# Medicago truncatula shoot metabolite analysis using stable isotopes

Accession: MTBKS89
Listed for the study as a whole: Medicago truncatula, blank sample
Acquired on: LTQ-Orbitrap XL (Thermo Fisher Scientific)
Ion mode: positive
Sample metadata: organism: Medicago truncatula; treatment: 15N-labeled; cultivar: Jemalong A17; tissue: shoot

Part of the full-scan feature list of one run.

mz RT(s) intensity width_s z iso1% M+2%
827.408 1548 3.9e5 9 1 42 -
677.354 1548 3.5e5 9 1 38 -
592.745 1548 2.8e5 11 2 69 -
481.205 1548 2.4e5 11 - - -
631.349 1548 2.1e5 9 1 29 -
175.148 1548 1.8e5 11 - - -
649.360 1548 1.6e5 9 - - -
122.835 1548 1.3e5 9 - - -
419.124 1550 7.2e5 11 1 22 -
417.130 1550 5.3e5 11 - - -
224.081 1550 5.3e5 9 - - -
418.127 1550 3.4e5 11 - - -
519.114 1553 3.7e5 9 1 27 -
517.099 1553 3.6e5 12 1 28 -
517.265 1553 3.4e5 9 1 29 -
454.266 1553 3.0e5 12 - - -
317.124 1553 1.4e5 9 - - -
651.375 1557 6.8e5 12 1 35 7
106.610 1557 4.5e5 12 - - -
121.393 1557 4.3e5 14 - - -
945.471 1557 3.7e5 12 1 51 -
681.386 1557 3.5e5 14 1 37 -
441.161 1557 3.2e5 12 1 17 -
573.204 1557 3.1e5 12 1 21 -
941.476 1557 2.9e5 12 1 47 14
106.721 1557 2.1e5 12 - - -
977.497 1557 1.7e5 12 1 51 -
1136.587 1557 1.7e5 14 1 65 26
605.370 1557 1.7e5 12 - - -
411.150 1557 1.4e5 12 - - -
529.287 1557 1.4e5 9 - - -
799.440 1557 1.4e5 12 - - -
1073.518 1557 1.2e5 17 1 60 -
121.281 1560 7.7e5 14 - - -
1110.503 1560 5.7e5 12 2 117 -
123.173 1560 2.5e5 17 - - -
279.108 1560 2.3e5 14 1 13 -
1092.031 1560 2.3e5 12 - - -
121.504 1560 1.3e5 12 - - -
611.365 1562 3.3e5 19 1 27 -
469.229 1564 5.6e5 10 1 23 -
486.255 1564 5.1e5 12 - - -
442.266 1564 3.7e5 10 1 24 -
491.211 1564 3.2e5 10 1 23 -
558.268 1564 1.4e5 10 2 72 -
695.365 1567 8.1e5 10 1 35 -
841.423 1567 6.4e5 10 1 41 -
995.448 1567 4.5e5 10 1 48 18
506.210 1567 3.2e5 10 2 51 -
526.723 1567 2.8e5 10 2 47 -
677.354 1567 2.6e5 10 1 37 -
827.408 1567 2.2e5 10 1 36 -
457.208 1567 2.1e5 12 - - -
631.349 1567 1.9e5 10 - - -
649.360 1567 1.2e5 17 - - -
431.134 1569 2.1e5 10 - - -
674.297 1569 2.0e5 7 - - -
606.350 1569 2.0e5 10 - - -
445.169 1569 1.7e5 10 - - -
305.248 1569 1.4e5 12 - - -
440.213 1569 1.4e5 10 - - -
611.305 1569 1.2e5 7 - - -
624.230 1572 4.3e5 10 1 27 -
1105.545 1572 4.2e5 10 1 59 23
607.203 1572 3.0e5 10 - - -
975.518 1572 2.6e5 10 - - -
359.150 1572 1.7e5 10 - - -
629.185 1572 1.6e5 10 - - -
521.166 1572 1.2e5 10 - - -
651.259 1574 1.2e5 12 1 37 -
650.263 1574 1.2e5 9 - - -
647.272 1574 1.2e5 9 - - -
651.375 1576 8.3e5 9 1 38 8
106.610 1576 7.7e5 9 - - -
499.220 1576 7.6e5 14 2 52 -
519.734 1576 6.1e5 14 2 58 -
1043.439 1576 5.6e5 12 1 47 19
455.316 1576 5.6e5 12 1 32 -
978.460 1576 5.0e5 9 2 114 -
441.161 1576 4.7e5 9 1 17 -
106.721 1576 4.0e5 9 - - -
540.247 1576 3.6e5 12 2 50 -
647.380 1576 2.2e5 9 1 36 -
605.370 1576 1.9e5 12 1 36 -
663.375 1576 1.7e5 12 1 32 -
108.502 1576 1.7e5 12 - - -
185.115 1576 1.6e5 12 - - -
619.385 1576 1.5e5 9 1 37 -
942.479 1576 1.5e5 9 - - -
107.070 1576 1.5e5 12 - - -
439.321 1576 1.2e5 9 - - -
992.417 1579 6.6e5 9 1 49 15
526.229 1579 1.8e5 9 - - -
829.184 1579 1.7e5 14 1 40 -
509.203 1579 1.5e5 9 - - -
1001.461 1581 4.1e5 9 1 45 -
609.349 1583 5.2e5 33 1 34 -
563.140 1586 2.9e5 12 - - -
606.349 1586 2.3e5 12 1 30 -
529.210 1586 1.3e5 12 - - -
631.297 1586 1.2e5 9 2 69 -
1207.576 1586 1.2e5 9 - - -
551.213 1588 3.2e5 9 1 29 -
571.312 1588 1.6e5 12 1 29 -
311.113 1588 1.2e5 9 - - -
1009.463 1590 5.7e5 9 1 60 17
109.720 1590 2.8e5 9 - - -
109.832 1590 1.4e5 9 - - -
522.292 1590 1.2e5 12 1 32 -
711.281 1593 6.9e5 12 2 78 -
1251.566 1593 4.7e5 12 1 66 23
1383.609 1593 3.5e5 10 1 75 -
565.229 1593 3.1e5 12 - - -
975.518 1593 2.6e5 10 - - -
1400.635 1593 2.4e5 12 1 78 -
1119.523 1593 2.3e5 12 1 61 -
582.255 1593 2.2e5 12 - - -
767.386 1593 1.8e5 16 1 45 -
413.181 1593 1.5e5 23 1 29 -
663.267 1595 3.5e5 12 1 21 28
484.240 1595 2.1e5 10 - - -
489.195 1595 1.9e5 10 - - -
667.254 1595 1.7e5 12 1 41 -
303.157 1595 1.5e5 12 - - -
302.160 1595 1.3e5 12 - - -
664.262 1595 1.3e5 12 - - -
929.439 1597 1.7e5 9 - - -
634.268 1597 1.4e5 9 - - -
635.264 1597 1.4e5 9 1 37 -
631.277 1597 1.2e5 12 - - -
483.148 1600 6.3e5 9 1 23 -
1237.586 1600 2.9e5 11 1 59 31
250.060 1600 2.9e5 9 2 27 -
443.155 1600 2.3e5 9 - - -
704.292 1600 2.0e5 9 2 70 -
707.183 1600 1.9e5 11 1 35 -
638.271 1600 1.4e5 11 2 58 -
339.144 1600 1.2e5 9 - - -
357.155 1600 1.2e5 9 - - -
664.376 1602 4.1e5 9 1 29 -
669.331 1602 3.1e5 9 - - -
383.228 1602 2.1e5 9 - - -
647.349 1602 1.6e5 9 - - -
1119.560 1602 1.4e5 9 - - -
301.071 1602 1.3e5 13 - - -
651.259 1604 5.6e5 10 1 44 9
647.272 1604 5.2e5 10 1 20 60
650.263 1604 5.1e5 10 - - -
648.267 1604 2.3e5 10 - - -
524.204 1606 4.9e5 8 - - -
527.195 1606 3.3e5 8 1 27 -
526.198 1606 2.7e5 8 - - -
525.201 1606 2.4e5 10 - - -
231.050 1610 7.7e5 10 1 8 -
987.464 1610 6.6e5 8 1 41 -
521.192 1610 5.8e5 12 1 22 5
502.218 1610 5.3e5 8 2 45 -
127.039 1610 3.4e5 12 - - -
105.018 1610 3.2e5 8 - - -
232.078 1610 2.8e5 10 - - -
111.117 1610 2.4e5 10 - - -
129.128 1610 2.4e5 8 - - -
303.108 1610 1.9e5 10 1 11 -
321.118 1610 1.7e5 10 - - -
465.234 1610 1.7e5 12 1 20 -
210.047 1610 1.6e5 12 - - -
527.208 1610 1.3e5 8 - - -
203.057 1610 1.2e5 12 - - -
481.229 1610 1.2e5 10 - - -
749.309 1610 1.2e5 8 - - -
683.401 1612 4.0e5 8 1 36 -
767.386 1612 2.6e5 10 1 40 -
620.256 1612 1.8e5 10 1 25 -
521.348 1612 1.7e5 8 1 25 -
585.219 1612 1.3e5 8 - - -
361.184 1614 3.0e5 8 1 13 -
356.228 1614 2.5e5 8 - - -
1105.580 1614 2.1e5 8 1 63 -
602.266 1614 2.0e5 8 - - -
700.428 1614 1.9e5 10 1 36 -
1127.527 1614 1.4e5 10 1 70 -
231.153 1614 1.3e5 10 - - -
509.275 1614 1.2e5 11 - - -
572.249 1616 2.5e5 10 2 53 -
531.114 1616 1.8e5 10 1 29 -
646.329 1616 1.3e5 8 - - -
108.391 1618 1.8e5 9 - - -
527.749 1618 1.7e5 9 2 59 -
1133.540 1618 1.5e5 9 1 56 24
997.500 1618 1.5e5 9 1 55 -
571.261 1620 8.3e5 9 1 24 -
461.200 1620 7.0e5 9 1 20 -
351.129 1620 6.5e5 9 1 16 -
1158.541 1620 6.2e5 7 1 57 19
305.107 1620 5.5e5 9 2 31 -
369.140 1620 4.6e5 9 1 15 -
1251.567 1620 4.3e5 9 1 69 28
395.119 1620 3.9e5 11 1 18 -
609.208 1620 3.8e5 9 1 28 -
590.234 1620 3.7e5 7 2 56 -
425.203 1620 3.1e5 9 1 17 -
177.149 1620 3.0e5 15 1 9 -
1141.514 1620 3.0e5 7 1 62 -
645.260 1620 2.8e5 9 2 66 -
317.124 1620 2.3e5 9 1 16 -
247.045 1620 2.2e5 9 - - -
551.177 1620 2.2e5 9 1 22 -
333.119 1620 2.1e5 11 - - -
616.319 1620 2.0e5 9 1 29 -
276.086 1620 2.0e5 11 - - -
335.134 1620 1.7e5 9 - - -
1163.496 1620 1.7e5 7 - - -
201.040 1620 1.7e5 9 - - -
377.109 1620 1.4e5 7 - - -
268.575 1620 1.2e5 9 2 43 -
995.456 1620 1.2e5 5 - - -
587.138 1622 7.3e5 9 1 30 -
323.259 1622 2.5e5 11 1 22 -
302.055 1622 2.3e5 9 - - -
305.248 1622 2.3e5 17 1 27 -
525.304 1622 2.2e5 9 1 24 -
1093.284 1622 2.0e5 7 1 51 -
1268.593 1622 1.9e5 9 1 63 26
456.245 1622 1.9e5 9 1 19 -
1131.524 1622 1.7e5 7 1 57 -
1152.437 1622 1.7e5 7 - - -
568.204 1622 1.7e5 9 - - -
311.060 1622 1.6e5 9 - - -
322.568 1622 1.3e5 7 2 40 -
520.349 1622 1.3e5 9 - - -
724.283 1622 1.3e5 9 1 73 -
769.162 1623 4.5e5 11 1 35 11
611.305 1623 1.7e5 11 1 34 -
521.130 1623 1.5e5 9 1 24 -
516.302 1625 7.6e5 8 1 23 -
501.322 1625 6.7e5 10 1 33 -
663.375 1625 5.6e5 10 1 38 -
680.402 1625 2.7e5 8 - - -
409.207 1625 1.7e5 8 - - -
589.323 1625 1.6e5 8 1 29 -
521.258 1625 1.4e5 8 - - -
579.227 1627 7.0e5 9 1 27 -
252.217 1627 6.2e5 10 1 15 -
207.159 1627 5.8e5 10 1 12 -
224.186 1627 2.9e5 13 - - -
229.141 1627 2.6e5 13 - - -
298.100 1627 1.8e5 9 - - -
560.329 1627 1.7e5 9 - - -
563.141 1627 1.7e5 11 1 29 -
1237.587 1629 5.7e5 11 - - -
987.481 1629 2.0e5 13 1 53 16
638.271 1629 1.7e5 9 2 73 -
579.741 1629 1.7e5 9 - - -
1119.524 1632 7.8e5 11 1 57 21
1136.550 1632 3.5e5 11 1 51 16
811.412 1632 2.7e5 12 1 41 -
1240.530 1632 2.5e5 9 2 112 -
661.359 1632 2.3e5 12 1 32 -
1107.524 1632 1.9e5 12 1 56 -
649.396 1632 1.8e5 12 1 44 -
528.302 1632 1.8e5 14 1 27 -
121.057 1632 1.7e5 12 - - -
135.729 1632 1.7e5 12 - - -
615.354 1632 1.7e5 12 - - -
827.447 1632 1.5e5 11 - - -
921.450 1632 1.4e5 12 1 52 -
781.438 1632 1.2e5 17 1 46 -
789.407 1632 1.2e5 12 - - -
841.423 1632 1.2e5 11 1 51 -
1243.537 1634 7.3e5 12 1 65 23
463.218 1634 3.3e5 12 1 27 -
650.768 1634 2.9e5 12 2 72 -
481.229 1634 2.9e5 14 1 24 -
436.218 1634 2.7e5 12 1 24 -
503.211 1634 2.5e5 12 1 15 -
441.174 1634 1.6e5 10 - - -
604.282 1634 1.3e5 10 - - -
571.312 1637 4.8e5 10 1 35 -
498.255 1637 3.9e5 12 1 23 -
299.092 1637 3.5e5 10 - - -
999.445 1637 1.6e5 10 1 47 -
1075.534 1639 7.9e5 12 1 52 19
561.125 1639 7.7e5 10 1 29 -
799.173 1639 6.6e5 12 1 38 11
1207.576 1639 5.5e5 10 1 65 24
428.213 1639 3.4e5 10 - - -
943.491 1639 2.4e5 12 1 48 -
1229.558 1639 2.1e5 10 - - -
433.169 1639 2.0e5 10 - - -
683.286 1639 1.9e5 12 1 39 -
1191.581 1639 1.2e5 10 - - -
1224.603 1642 5.5e5 10 1 68 24
623.265 1642 5.3e5 12 2 70 -
531.114 1642 5.2e5 12 1 24 -
516.302 1642 2.2e5 12 - - -
679.298 1642 2.0e5 12 1 48 34
461.200 1642 2.0e5 10 - - -
456.245 1642 1.7e5 10 - - -
507.260 1642 1.2e5 10 - - -
540.266 1644 3.1e5 12 - - -
973.502 1644 2.0e5 12 - - -
1131.524 1644 1.5e5 12 1 53 -
624.360 1644 1.3e5 12 1 32 -
607.333 1646 5.1e5 12 1 37 -
773.360 1646 2.9e5 9 1 35 -
167.013 1646 2.5e5 100 - - -
315.087 1646 2.1e5 9 - - -
629.315 1646 1.4e5 12 1 30 -
505.226 1649 8.2e5 12 - - -
769.162 1649 4.3e5 12 1 42 11
261.099 1649 2.4e5 12 2 28 -
598.214 1649 2.0e5 9 1 29 -
581.187 1649 1.8e5 9 - - -
113.096 1649 1.7e5 9 - - -
335.139 1651 2.3e5 12 - - -
665.391 1653 3.4e5 12 1 42 -
974.497 1653 2.0e5 9 - - -
960.518 1653 1.4e5 16 - - -
733.350 1656 6.3e5 10 1 30 -
755.332 1656 6.0e5 10 1 36 -
829.459 1656 4.2e5 12 1 47 -
595.203 1656 3.8e5 10 1 30 -
386.152 1656 2.2e5 10 - - -
571.297 1656 2.1e5 10 - - -
612.230 1656 1.9e5 10 - - -
571.241 1656 1.5e5 10 2 53 -
1191.581 1656 1.3e5 16 1 66 -
1235.571 1658 3.0e5 12 1 65 24
1103.529 1658 2.4e5 12 1 60 20
637.263 1658 2.0e5 9 2 42 -
413.181 1658 1.2e5 19 - - -
1252.598 1658 1.2e5 7 - - -
971.486 1658 1.2e5 12 1 50 -
649.396 1661 3.7e5 14 1 30 -
106.386 1661 1.9e5 12 - - -
913.481 1661 1.5e5 18 1 60 -
1108.487 1663 5.4e5 12 2 106 -
811.412 1663 5.3e5 14 1 43 12
661.359 1663 4.6e5 14 1 33 -
121.057 1663 3.1e5 12 - - -
615.354 1663 3.0e5 14 1 42 -
921.449 1663 2.7e5 12 1 45 -
633.364 1663 2.3e5 16 1 40 -
781.438 1663 2.3e5 19 1 43 14
122.949 1663 2.2e5 12 - - -
789.407 1663 1.9e5 12 1 44 -
121.169 1663 1.8e5 12 - - -
539.117 1663 1.5e5 12 - - -
635.380 1663 1.4e5 16 - - -
485.327 1663 1.3e5 16 - - -
1134.571 1663 1.3e5 12 1 57 -
439.321 1663 1.2e5 12 1 26 -
651.411 1665 3.7e5 9 1 36 -
799.173 1665 2.3e5 14 1 46 -
863.405 1665 1.9e5 11 1 55 -
489.358 1665 1.4e5 9 - - -
471.348 1665 1.2e5 9 - - -
440.189 1665 1.2e5 11 - - -
858.450 1667 4.4e5 11 1 41 -
1131.524 1667 1.5e5 11 1 63 -
589.323 1667 1.3e5 41 - - -
943.492 1670 2.7e5 18 1 57 16
709.282 1670 2.0e5 9 - - -
708.287 1670 1.8e5 9 - - -
538.193 1670 1.6e5 9 - - -
521.166 1670 1.2e5 9 - - -
1092.560 1672 5.2e5 11 1 52 20
557.244 1672 4.7e5 11 2 63 -
451.218 1672 3.9e5 11 1 18 -
514.287 1672 3.6e5 11 1 21 -
210.047 1672 2.9e5 11 - - -
361.150 1672 2.7e5 11 - - -
395.155 1672 2.1e5 11 - - -
1097.516 1672 2.0e5 11 1 61 -
221.175 1672 2.0e5 11 - - -
254.091 1672 1.6e5 9 - - -
131.107 1672 1.4e5 9 - - -
1089.549 1674 6.8e5 9 1 63 21
1119.560 1674 5.6e5 9 1 57 22
707.183 1674 2.2e5 9 1 34 -
305.248 1676 4.0e5 13 1 24 -
305.133 1676 2.7e5 8 2 27 -
296.128 1676 2.2e5 8 2 22 -
287.237 1676 1.3e5 13 - - -
553.302 1678 5.5e5 10 1 33 -
666.240 1678 1.9e5 13 1 38 -
323.259 1678 1.7e5 10 - - -
615.354 1680 8.5e5 13 1 40 6
383.150 1680 7.8e5 8 1 21 -
633.365 1680 6.9e5 10 1 37 -
649.396 1680 6.1e5 17 1 40 7
323.128 1680 6.1e5 8 1 23 -
781.438 1680 4.4e5 15 1 44 12
485.327 1680 3.2e5 10 1 41 -
635.380 1680 2.8e5 15 1 40 7
106.386 1680 2.8e5 10 - - -
1357.733 1680 2.5e5 8 1 73 -
1437.207 1680 2.5e5 8 - - -
500.271 1680 2.4e5 13 - - -
1435.704 1680 2.4e5 8 2 174 -
